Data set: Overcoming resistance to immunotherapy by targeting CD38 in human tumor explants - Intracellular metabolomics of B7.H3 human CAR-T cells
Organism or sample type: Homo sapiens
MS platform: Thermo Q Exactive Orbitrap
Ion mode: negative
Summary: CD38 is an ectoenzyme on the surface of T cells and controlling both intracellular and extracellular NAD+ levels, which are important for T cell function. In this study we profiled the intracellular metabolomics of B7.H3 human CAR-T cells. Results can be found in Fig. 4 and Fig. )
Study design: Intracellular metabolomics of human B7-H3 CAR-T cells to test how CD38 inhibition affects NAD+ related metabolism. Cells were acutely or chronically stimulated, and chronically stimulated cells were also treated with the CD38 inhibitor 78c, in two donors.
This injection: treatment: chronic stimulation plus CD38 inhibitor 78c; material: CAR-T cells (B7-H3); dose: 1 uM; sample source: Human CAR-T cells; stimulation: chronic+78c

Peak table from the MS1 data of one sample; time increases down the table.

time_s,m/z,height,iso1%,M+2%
301,173.046,8.2e5,-,-
301,225.089,8.2e5,-,-
301,111.020,8.1e5,-,-
301,146.072,7.9e5,-,-
301,133.040,7.8e5,-,-
301,95.025,7.8e5,-,-
301,178.062,7.6e5,-,-
301,191.057,7.5e5,-,-
301,144.056,7.4e5,-,-
301,184.062,7.3e5,-,-
301,205.073,7.0e5,-,-
301,146.036,7.0e5,-,-
301,110.036,7.0e5,-,-
301,228.089,6.9e5,-,-
301,150.030,6.4e5,-,-
301,108.056,6.3e5,-,-
301,210.078,6.1e5,-,-
301,123.020,6.1e5,-,-
301,81.046,6.0e5,-,-
301,174.067,5.9e5,-,-
301,188.057,5.8e5,-,-
301,194.939,5.7e5,-,-
301,203.093,5.7e5,-,-
301,113.035,5.7e5,-,-
301,255.099,5.7e5,-,-
301,92.025,5.5e5,-,-
301,173.957,5.5e5,-,-
301,218.068,5.4e5,-,-
301,127.051,5.3e5,-,-
301,176.046,5.2e5,-,-
301,97.040,5.1e5,-,-
301,120.020,5.1e5,-,-
301,241.084,5.1e5,-,-
301,167.046,5.0e5,-,-
301,180.077,4.9e5,-,-
301,164.082,4.8e5,-,-
301,174.078,4.8e5,-,-
301,199.062,4.8e5,-,-
301,345.063,4.7e5,-,-
301,185.083,4.7e5,-,-
301,149.035,4.6e5,-,-
301,217.072,4.6e5,-,-
301,111.056,4.6e5,-,-
301,116.025,4.6e5,-,-
301,155.046,4.5e5,-,-
301,212.094,4.5e5,-,-
301,196.062,4.4e5,-,-
301,112.040,4.4e5,-,-
301,430.835,4.3e5,-,-
301,162.031,4.2e5,-,-
301,158.036,4.2e5,-,-
301,203.057,4.0e5,-,-
301,226.073,4.0e5,-,-
301,233.924,4.0e5,-,-
301,237.089,3.9e5,-,-
301,273.072,3.8e5,-,-
301,114.019,3.7e5,-,-
301,201.089,3.6e5,-,-
301,99.020,3.6e5,-,-
301,174.954,3.5e5,-,-
301,185.046,3.5e5,-,-
301,194.057,3.5e5,-,-
301,159.031,3.5e5,-,-
301,135.020,3.4e5,-,-
301,177.041,3.3e5,-,-
301,215.093,3.3e5,-,-
301,168.077,3.3e5,-,-
301,253.083,3.3e5,-,-
301,227.067,3.3e5,-,-
301,86.024,3.2e5,-,-
301,277.056,3.2e5,-,-
301,208.072,3.2e5,-,-
301,257.078,2.9e5,-,-
301,143.035,2.8e5,-,-
301,96.009,2.8e5,-,-
301,285.109,2.7e5,-,-
301,156.030,2.6e5,-,-
301,142.014,2.6e5,-,-
301,294.110,2.5e5,-,-
301,82.030,2.4e5,-,-
301,242.067,2.4e5,-,-
301,213.078,2.4e5,-,-
301,269.078,2.3e5,-,-
301,130.051,2.2e5,-,-
301,254.906,2.2e5,-,-
301,94.030,2.2e5,-,-
301,239.068,2.2e5,-,-
301,196.072,2.2e5,-,-
301,183.041,2.1e5,-,-
301,216.051,2.1e5,-,-
301,139.015,2.1e5,-,-
301,124.040,2.0e5,-,-
301,189.041,2.0e5,-,-
301,312.120,2.0e5,-,-
301,247.094,2.0e5,-,-
301,246.062,2.0e5,-,-
301,144.020,1.8e5,-,-
301,281.077,1.8e5,-,-
302,173.009,7.1e5,-,-
302,127.040,2.3e5,-,-
303,197.009,4.7e5,-,-
303,166.018,3.9e5,-,-
305,185.093,4.5e5,-,-
308,169.061,5.4e5,-,-
308,293.051,3.6e5,-,-
308,371.002,2.7e5,-,-
308,197.056,2.7e5,-,-
309,82.954,2.5e5,-,-
311,84.045,4.4e5,-,-
312,327.996,5.8e5,13,-
312,100.040,3.6e5,-,-
312,170.996,2.8e5,-,-
312,289.103,2.8e5,-,-
315,116.040,2.0e5,-,-
315,195.013,1.7e5,-,-
316,225.051,1.3e6,-,-
316,247.045,7.3e5,-,-
316,117.036,7.3e5,-,-
316,301.084,4.9e5,-,-
316,88.040,3.9e5,-,-
316,250.019,3.0e5,-,-
316,132.996,2.0e5,-,-
317,211.072,8.8e5,11,-
317,241.035,4.7e5,-,-
317,135.031,3.7e5,-,-
317,365.062,3.3e5,-,-
317,217.035,3.2e5,-,-
317,129.038,3.2e5,-,-
317,299.040,2.1e5,-,-
318,133.052,1.6e6,-,-
318,118.041,1.5e6,-,-
318,134.036,1.4e6,-,-
318,153.067,1.3e6,7,-
318,175.062,1.2e6,-,-
318,171.067,1.2e6,-,-
318,136.051,1.2e6,-,-
318,157.051,1.1e6,-,-
318,120.056,9.5e5,-,-
318,159.067,9.2e5,-,-
318,232.924,9.2e5,-,-
318,119.025,8.7e5,-,-
318,130.041,8.6e5,-,-
318,147.067,8.1e5,-,-
318,150.067,7.6e5,-,-
318,162.067,7.1e5,-,-
318,189.078,6.7e5,-,-
318,161.046,6.6e5,-,-
318,187.062,6.4e5,-,-
318,202.073,6.3e5,-,-
318,186.078,6.1e5,-,-
318,216.088,5.9e5,-,-
318,105.045,5.4e5,-,-
318,108.020,5.3e5,-,-
318,177.078,5.2e5,-,-
318,146.036,5.2e5,-,-
318,166.062,5.0e5,-,-
318,198.078,4.9e5,-,-
318,178.062,4.8e5,-,-
318,172.062,4.8e5,-,-
318,125.035,4.6e5,-,-
318,149.046,4.5e5,-,-
318,173.046,4.4e5,-,-
318,214.073,4.4e5,-,-
318,201.078,4.3e5,-,-
318,133.040,3.8e5,-,-
318,138.067,3.5e5,-,-
318,150.030,3.3e5,-,-
318,176.046,3.2e5,-,-
318,173.082,3.2e5,-,-
318,158.046,3.2e5,-,-
318,225.089,3.2e5,-,-
318,140.035,3.1e5,-,-
318,160.061,2.8e5,-,-
318,245.077,2.8e5,-,-
318,232.083,2.8e5,-,-
318,159.031,2.6e5,-,-
318,196.062,2.4e5,-,-
318,210.078,2.2e5,-,-
318,116.025,2.1e5,-,-
318,165.030,2.1e5,-,-
318,201.088,1.9e5,-,-
319,327.046,4.0e5,-,-
319,74.024,2.0e5,-,-
319,273.061,1.7e5,-,-
323,339.083,3.1e5,-,-
323,454.139,2.3e5,-,-
324,173.026,4.7e5,-,-
324,330.063,1.9e5,-,-
325,301.072,5.3e5,-,-
325,385.105,4.4e5,17,-
325,371.062,2.2e5,-,-
325,356.079,2.1e5,-,-
325,443.063,1.9e5,-,-
326,328.980,1.5e6,11,8
326,347.042,7.1e5,14,-
326,188.986,3.9e5,-,-
326,152.035,2.6e5,-,-
326,183.006,2.3e5,-,-
326,321.063,2.0e5,-,-
326,256.026,1.9e5,-,-
